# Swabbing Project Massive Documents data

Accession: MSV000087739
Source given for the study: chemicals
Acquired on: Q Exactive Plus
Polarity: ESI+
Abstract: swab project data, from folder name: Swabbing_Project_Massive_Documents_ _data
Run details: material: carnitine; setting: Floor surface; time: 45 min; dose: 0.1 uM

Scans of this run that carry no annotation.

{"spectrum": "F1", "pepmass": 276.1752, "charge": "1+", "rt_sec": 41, "data": [[55.0468,33],[60.0452,38],[70.0660,36],[71.0502,40],[74.0338,37],[87.9986,35],[90.0556,100],[95.0498,46],[97.0653,42],[109.0652,66],[120.1081,43],[121.0281,38],[223.0967,77],[225.0794,34],[234.9421,35],[241.1077,63]]}

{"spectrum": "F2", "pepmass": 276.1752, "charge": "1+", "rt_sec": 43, "data": [[56.9657,46],[76.0767,35],[76.9156,33],[81.0705,45],[90.0555,100],[95.0494,67],[95.0861,33],[99.0441,37],[180.9578,33],[218.1060,41],[220.1342,32],[223.0958,73],[241.1071,72],[252.8741,41]]}

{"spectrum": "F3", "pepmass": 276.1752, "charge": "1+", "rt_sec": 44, "data": [[56.9655,38],[60.0454,38],[71.0492,42],[79.0545,35],[81.0339,57],[90.0553,100],[95.0496,58],[99.0445,87],[109.0652,48],[130.0512,40],[133.0654,45],[135.0809,75],[180.8876,47],[186.0768,43],[193.0850,49],[218.1082,51],[223.0963,90],[241.1058,92],[252.8736,54]]}

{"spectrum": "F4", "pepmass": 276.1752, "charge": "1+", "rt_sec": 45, "data": [[51.9166,30],[90.0553,100],[93.0704,49],[95.0492,56],[99.0446,50],[128.1364,34],[135.0811,35],[163.2063,34],[181.0867,37],[208.8825,39],[223.0978,48],[241.1066,89],[252.8719,52]]}

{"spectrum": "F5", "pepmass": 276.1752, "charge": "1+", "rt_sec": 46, "data": [[76.0764,56],[90.0555,100],[90.1032,28],[97.0650,32],[177.0907,45],[205.0859,41],[208.8845,41],[223.0973,35],[225.0779,39],[241.1074,73]]}

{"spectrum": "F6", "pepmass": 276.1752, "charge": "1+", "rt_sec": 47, "data": [[90.0556,100],[93.0704,38],[99.0442,73],[109.0651,46],[120.0808,47],[122.0684,52],[193.1057,40],[199.9095,38],[205.0850,50],[208.8823,46],[223.0966,53],[226.8936,54],[241.1071,78],[252.8732,68],[267.0721,41]]}

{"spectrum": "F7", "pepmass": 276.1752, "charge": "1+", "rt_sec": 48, "data": [[55.0548,37],[60.0455,51],[81.0342,57],[90.0555,100],[95.0490,47],[125.0606,50],[180.8884,62],[208.8830,66],[218.1084,74],[223.0971,71],[226.8931,51],[230.1391,55],[232.7944,47],[241.1083,60],[252.8721,43],[259.1183,58]]}

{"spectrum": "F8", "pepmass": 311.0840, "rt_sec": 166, "data": [[67.0550,58],[69.0341,80],[70.0657,33],[71.0498,49],[81.0704,98],[91.0547,47],[93.0703,54],[95.0495,72],[95.0860,84],[97.0653,49],[99.0447,70],[105.0702,47],[107.0859,65],[109.0650,63],[109.1015,35],[111.0806,35],[116.0622,42],[117.0700,51],[119.0859,50],[123.0443,53],[123.0805,65],[125.0598,56],[125.0963,95],[127.0755,33],[131.0856,32],[133.1016,33],[137.0597,51],[149.0964,53],[151.0386,46],[181.0496,35],[209.1168,54],[211.0757,100],[275.1637,34],[293.1120,39],[293.1749,53],[293.2110,33]]}

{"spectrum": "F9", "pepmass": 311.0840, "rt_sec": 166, "data": [[67.0549,64],[69.0342,84],[71.0498,51],[81.0705,88],[91.0548,48],[93.0704,85],[95.0496,86],[95.0862,86],[97.0653,57],[99.0447,90],[105.0702,64],[107.0500,48],[107.0860,86],[109.0652,73],[109.1015,47],[111.0806,49],[116.0624,74],[117.0701,86],[119.0859,49],[121.0650,46],[121.1015,48],[123.0444,80],[123.0808,60],[125.0600,66],[125.0963,100],[135.0806,46],[137.0599,69],[149.0967,51],[151.0392,83],[209.1171,58],[211.0757,85],[225.0552,57],[241.0862,71],[275.1663,54],[293.1126,59],[293.1747,69]]}

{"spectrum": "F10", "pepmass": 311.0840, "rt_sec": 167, "data": [[67.0549,64],[69.0342,72],[71.0499,54],[79.0548,51],[81.0705,76],[91.0546,48],[93.0703,72],[95.0496,77],[95.0861,63],[97.0652,42],[99.0444,81],[99.0806,42],[105.0705,43],[107.0858,83],[109.0286,42],[109.0651,53],[116.0624,79],[117.0701,100],[119.0857,48],[123.0443,74],[123.0807,64],[125.0598,65],[125.0964,89],[135.0809,47],[137.0599,80],[141.0701,53],[142.0777,43],[151.0391,74],[209.1165,52],[211.0749,67],[225.0551,73],[241.0860,67],[269.1175,67],[275.1644,42],[293.1136,83],[293.1747,47]]}

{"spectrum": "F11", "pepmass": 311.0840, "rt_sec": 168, "data": [[67.0549,53],[69.0341,58],[71.0497,44],[81.0705,68],[91.0547,38],[93.0704,69],[95.0496,58],[95.0860,54],[97.0653,44],[99.0446,69],[105.0701,49],[107.0495,36],[107.0859,63],[109.0651,58],[109.1015,40],[116.0624,99],[117.0701,100],[119.0856,37],[123.0442,87],[123.0804,59],[125.0601,42],[125.0962,76],[127.1119,36],[133.1014,39],[141.0696,41],[149.0964,41],[151.0392,75],[209.1173,41],[211.0755,43],[225.0554,71],[225.0908,49],[241.0862,63],[269.1174,63],[275.2000,46],[293.1130,71],[293.1747,39]]}

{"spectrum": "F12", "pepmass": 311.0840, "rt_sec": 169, "data": [[67.0550,46],[69.0342,69],[71.0498,58],[79.0549,51],[81.0705,77],[83.0496,40],[91.0547,51],[93.0704,81],[95.0497,73],[95.0860,67],[97.0652,54],[99.0445,82],[99.0808,39],[105.0702,62],[107.0494,39],[107.0858,67],[109.0650,74],[116.0624,61],[117.0701,84],[119.0856,54],[123.0444,71],[123.0807,91],[125.0600,59],[125.0962,100],[127.1119,49],[133.1017,39],[135.0802,42],[149.0964,60],[151.0388,57],[189.1273,56],[209.1171,48],[211.0755,44],[225.0550,45],[241.0857,46],[275.2003,62],[293.1749,40]]}

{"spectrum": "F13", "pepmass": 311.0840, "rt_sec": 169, "data": [[67.0549,43],[69.0342,82],[71.0498,67],[79.0549,38],[81.0705,78],[83.0498,36],[91.0545,41],[93.0703,64],[95.0497,58],[95.0859,64],[97.0652,49],[99.0444,95],[105.0704,58],[107.0859,71],[109.0651,71],[117.0701,47],[119.0857,38],[121.1016,39],[123.0442,35],[123.0807,100],[125.0599,50],[125.0964,90],[127.1118,57],[135.0808,55],[149.0963,61],[151.0392,36],[155.1066,41],[165.1273,45],[189.1276,78],[209.1169,38],[211.0757,38],[225.1125,36],[275.2003,66],[293.1375,39],[293.1754,51],[293.2112,45]]}

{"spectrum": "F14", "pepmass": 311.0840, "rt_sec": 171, "data": [[69.0341,73],[69.0706,29],[71.0498,41],[81.0704,70],[91.0546,39],[93.0704,64],[95.0495,50],[95.0860,61],[97.0654,48],[99.0445,94],[99.0809,34],[105.0701,53],[107.0859,57],[109.0652,63],[109.1014,34],[111.0809,44],[119.0858,44],[123.0806,100],[125.0600,38],[125.0965,91],[127.1119,45],[133.1014,37],[135.0807,37],[145.1012,34],[147.1171,32],[149.0962,60],[155.1068,47],[165.1275,36],[189.1275,73],[209.1175,35],[257.1902,33],[275.1657,37],[275.2017,82],[293.1421,58],[293.1761,39],[293.2124,41]]}

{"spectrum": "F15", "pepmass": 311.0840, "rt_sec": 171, "data": [[55.0550,32],[67.0549,46],[69.0341,61],[71.0498,50],[79.0549,37],[81.0705,75],[85.0652,36],[93.0703,81],[95.0495,61],[95.0860,59],[97.0651,46],[99.0445,100],[105.0703,44],[107.0859,67],[109.0652,58],[109.1013,44],[119.0859,48],[121.1017,44],[123.0806,88],[125.0599,49],[125.0963,80],[127.1117,46],[131.0856,37],[133.1014,40],[135.0805,40],[137.0600,31],[149.0962,53],[189.1272,60],[209.1175,45],[225.1124,38],[249.1452,32],[275.1648,39],[275.2011,68],[293.1372,99],[293.1752,43],[293.2112,36]]}

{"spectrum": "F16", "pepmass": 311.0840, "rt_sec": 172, "data": [[67.0550,35],[69.0342,68],[69.0706,36],[71.0498,57],[79.0547,35],[81.0704,92],[91.0547,42],[93.0703,72],[95.0496,46],[95.0860,66],[97.0652,55],[99.0446,88],[105.0702,60],[107.0859,75],[109.0651,73],[111.0808,34],[119.0859,59],[121.0650,35],[121.1015,46],[123.0806,92],[125.0598,46],[125.0963,100],[127.1121,38],[133.1012,46],[135.0808,48],[147.1171,35],[149.0962,56],[161.0960,34],[189.1276,46],[209.1166,46],[249.1466,37],[275.1665,47],[275.1990,57],[293.1376,100],[293.1758,48],[293.2117,38]]}

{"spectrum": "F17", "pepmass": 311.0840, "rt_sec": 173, "data": [[69.0341,63],[71.0497,53],[79.0548,35],[81.0704,72],[83.0495,35],[93.0704,62],[95.0495,59],[95.0858,72],[97.0652,44],[99.0444,73],[99.0809,34],[105.0701,46],[107.0858,65],[109.0651,60],[109.1012,41],[111.0806,35],[119.0857,54],[121.0652,41],[121.1015,34],[123.0806,68],[125.0596,45],[125.0964,88],[127.1119,36],[133.1013,36],[135.0807,40],[137.0598,38],[145.1010,33],[149.0962,56],[189.1277,37],[209.1166,66],[225.1126,35],[249.1460,38],[275.1651,43],[275.1994,50],[293.1374,100],[293.1754,47]]}

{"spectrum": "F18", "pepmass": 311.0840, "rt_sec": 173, "data": [[55.0551,32],[67.0550,31],[69.0341,62],[69.0705,31],[71.0497,44],[79.0548,37],[81.0704,82],[85.0653,32],[91.0547,40],[93.0703,77],[95.0497,44],[95.0859,60],[97.0650,46],[99.0445,84],[105.0702,47],[107.0859,61],[109.0651,61],[109.1014,32],[111.0809,34],[119.0856,53],[121.0649,46],[121.1015,35],[123.0806,63],[125.0598,45],[125.0963,91],[127.1118,32],[133.1011,34],[135.0807,39],[149.0963,46],[189.1277,35],[209.1168,41],[249.1457,34],[275.1657,45],[275.2009,36],[293.1375,100],[293.1750,50]]}

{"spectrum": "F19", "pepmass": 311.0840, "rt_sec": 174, "data": [[67.0549,46],[69.0342,61],[71.0497,63],[79.0547,42],[81.0704,91],[85.0653,38],[91.0547,44],[93.0704,83],[95.0497,60],[95.0860,76],[97.0652,61],[99.0445,94],[99.0809,36],[105.0703,59],[107.0859,83],[109.0651,65],[109.1016,52],[119.0857,56],[121.0648,53],[121.1013,45],[123.0807,74],[125.0600,69],[125.0963,100],[127.0755,36],[133.1012,40],[135.0805,52],[137.0599,40],[137.0962,44],[149.0963,50],[189.1277,41],[209.1174,45],[225.1125,37],[275.1668,58],[275.1976,52],[293.1378,97],[293.1757,59]]}

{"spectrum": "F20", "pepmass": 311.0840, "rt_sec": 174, "data": [[67.0549,51],[69.0341,79],[69.0706,33],[71.0498,52],[79.0548,39],[81.0704,61],[83.0497,38],[91.0546,38],[93.0703,81],[95.0496,55],[95.0859,72],[97.0651,50],[99.0446,75],[99.0811,42],[105.0703,41],[107.0858,58],[109.0651,74],[109.1012,53],[111.0806,43],[119.0857,52],[121.0648,48],[121.1013,48],[123.0808,74],[125.0599,67],[125.0962,100],[127.1122,38],[133.1012,41],[135.0803,36],[145.1011,34],[149.0964,38],[209.1171,36],[225.1113,39],[275.1648,55],[275.2009,37],[293.1378,86],[293.1756,64]]}

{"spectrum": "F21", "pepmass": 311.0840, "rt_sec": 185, "data": [[67.0549,43],[69.0342,63],[71.0498,53],[79.0547,33],[81.0704,62],[91.0548,34],[93.0703,69],[95.0495,45],[95.0859,71],[97.0652,52],[99.0445,92],[105.0702,55],[107.0859,61],[109.0650,83],[109.1014,39],[111.0808,40],[119.0857,44],[123.0806,100],[125.0598,47],[125.0961,87],[127.1120,35],[135.0804,43],[137.0598,33],[137.0962,37],[149.0960,37],[151.0753,38],[153.0909,40],[165.0910,44],[166.1227,53],[181.0497,49],[208.1699,47],[267.2172,49],[275.1643,87],[275.2004,36],[293.1369,40],[293.1760,51]]}

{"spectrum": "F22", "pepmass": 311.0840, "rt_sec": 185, "data": [[67.0549,33],[69.0342,54],[71.0497,49],[79.0548,30],[81.0704,67],[93.0703,64],[95.0495,51],[95.0860,70],[97.0652,40],[99.0445,100],[99.0809,30],[105.0702,49],[107.0859,62],[109.0651,82],[109.1015,38],[111.0806,36],[119.0857,46],[121.1015,39],[123.0806,98],[125.0599,43],[125.0962,65],[127.1119,34],[133.1012,31],[135.0807,45],[147.1170,33],[149.0962,47],[165.0912,36],[165.1271,29],[166.1226,38],[189.1275,42],[208.1694,35],[251.0701,31],[267.2179,33],[275.1639,54],[275.2005,54],[293.1759,47]]}

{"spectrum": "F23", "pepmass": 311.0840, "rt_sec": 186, "data": [[67.0548,38],[69.0342,49],[71.0498,51],[81.0704,67],[91.0546,32],[93.0703,76],[95.0496,48],[95.0859,75],[97.0653,48],[99.0444,98],[105.0702,41],[107.0859,65],[109.0652,73],[109.1014,37],[111.0806,32],[119.0856,45],[121.1014,31],[123.0806,100],[125.0599,37],[125.0963,69],[127.1118,30],[133.1012,33],[135.0806,43],[149.0963,46],[151.1120,29],[153.0908,32],[155.1063,32],[165.0909,41],[165.1273,37],[166.1228,37],[181.0497,38],[189.1276,42],[251.0699,47],[275.1641,56],[275.2000,50],[293.1755,51]]}

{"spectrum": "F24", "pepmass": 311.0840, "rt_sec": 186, "data": [[67.0548,33],[69.0341,50],[71.0499,47],[79.0548,35],[81.0704,52],[93.0703,72],[95.0495,60],[95.0859,71],[97.0652,38],[99.0445,97],[99.0808,34],[105.0703,46],[107.0858,64],[109.0652,73],[109.1014,34],[111.0805,32],[119.0859,44],[123.0806,100],[125.0599,45],[125.0962,65],[127.1117,29],[133.1012,43],[135.0807,43],[137.0963,32],[149.0961,43],[151.0755,33],[153.0908,33],[165.0912,46],[165.1277,36],[181.0495,91],[189.1277,44],[211.0758,32],[251.0700,51],[275.1638,65],[275.1999,59],[293.1749,50]]}

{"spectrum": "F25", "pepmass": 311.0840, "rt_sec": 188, "data": [[67.0548,42],[69.0341,64],[71.0498,61],[79.0548,37],[81.0704,51],[93.0703,76],[95.0496,51],[95.0860,75],[99.0445,82],[99.0809,40],[105.0703,48],[107.0858,73],[109.0652,77],[109.1014,54],[111.0807,38],[119.0856,41],[121.1013,36],[123.0807,87],[125.0602,43],[125.0962,100],[127.1119,48],[133.1012,37],[135.0805,39],[149.0961,42],[151.0755,38],[153.0910,35],[165.0909,51],[165.1272,36],[169.1221,39],[181.0500,55],[211.0756,62],[237.0910,83],[275.1642,56],[275.2003,55],[293.1747,51],[293.2102,39]]}

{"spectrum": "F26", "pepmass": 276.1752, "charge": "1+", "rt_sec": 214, "data": [[59.0499,2],[71.0500,1],[79.0548,2],[81.0703,1],[91.0548,1],[95.0496,2],[99.0441,2],[107.0495,100],[107.0859,1],[108.0528,83],[119.0854,1],[125.0962,1],[127.0395,1],[147.1168,1],[148.1207,1],[151.0393,1],[152.0426,1],[169.0495,8],[170.0529,10],[180.8879,2],[208.8828,2],[226.8939,2],[252.8728,2]]}

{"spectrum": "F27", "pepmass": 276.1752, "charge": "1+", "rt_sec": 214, "data": [[59.0499,1],[79.0550,1],[80.0582,1],[81.0704,1],[93.0704,1],[95.0496,2],[95.0858,1],[99.0444,2],[105.0333,1],[107.0495,100],[107.0858,1],[108.0528,83],[149.0598,1],[150.0636,1],[151.0397,1],[169.0496,10],[170.0530,13],[226.8929,1]]}

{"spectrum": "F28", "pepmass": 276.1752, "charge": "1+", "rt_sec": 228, "data": [[67.0548,45],[69.0703,33],[79.0547,41],[81.0704,88],[93.0706,56],[95.0857,53],[99.0443,69],[105.0699,51],[106.0733,34],[107.0855,55],[108.0888,35],[109.1010,51],[110.1045,35],[119.0852,46],[120.0890,52],[123.0808,65],[124.0838,59],[125.0958,45],[133.0883,44],[133.1008,40],[134.1040,38],[135.0803,62],[136.0840,62],[136.1201,38],[147.1163,36],[148.1203,47],[149.0964,62],[150.0995,99],[160.1108,85],[162.0906,82],[176.0561,42],[176.1061,35],[177.1151,100],[190.1297,37],[200.1505,36],[258.1912,78]]}

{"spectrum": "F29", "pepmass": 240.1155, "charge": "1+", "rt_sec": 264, "data": [[53.0395,2],[56.9656,3],[57.0707,2],[59.0499,12],[60.0532,2],[67.0549,3],[69.0706,2],[79.0549,2],[81.0705,4],[82.0741,2],[83.0495,3],[86.0604,3],[91.0546,4],[93.0703,4],[95.0495,8],[95.0862,3],[96.0529,6],[99.0444,3],[105.0339,89],[106.0372,100],[107.0858,2],[109.0649,2],[119.0854,2],[120.0892,4],[124.0842,2],[127.0126,3],[134.1046,2],[140.0466,3],[141.0543,4],[163.0754,29],[164.0789,82],[194.1542,3],[197.0599,3],[222.1210,4],[222.1502,5],[225.0540,2]]}

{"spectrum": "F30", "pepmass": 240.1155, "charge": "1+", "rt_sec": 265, "data": [[53.0393,3],[54.0428,2],[55.0551,1],[57.0344,1],[59.0499,12],[60.0533,4],[67.0551,1],[77.0389,1],[79.0550,1],[86.0607,1],[92.0580,1],[95.0495,6],[96.0528,4],[105.0339,89],[106.0372,100],[154.0951,1],[163.0753,28],[164.0788,86],[208.0614,1],[222.1185,2],[222.1509,2]]}
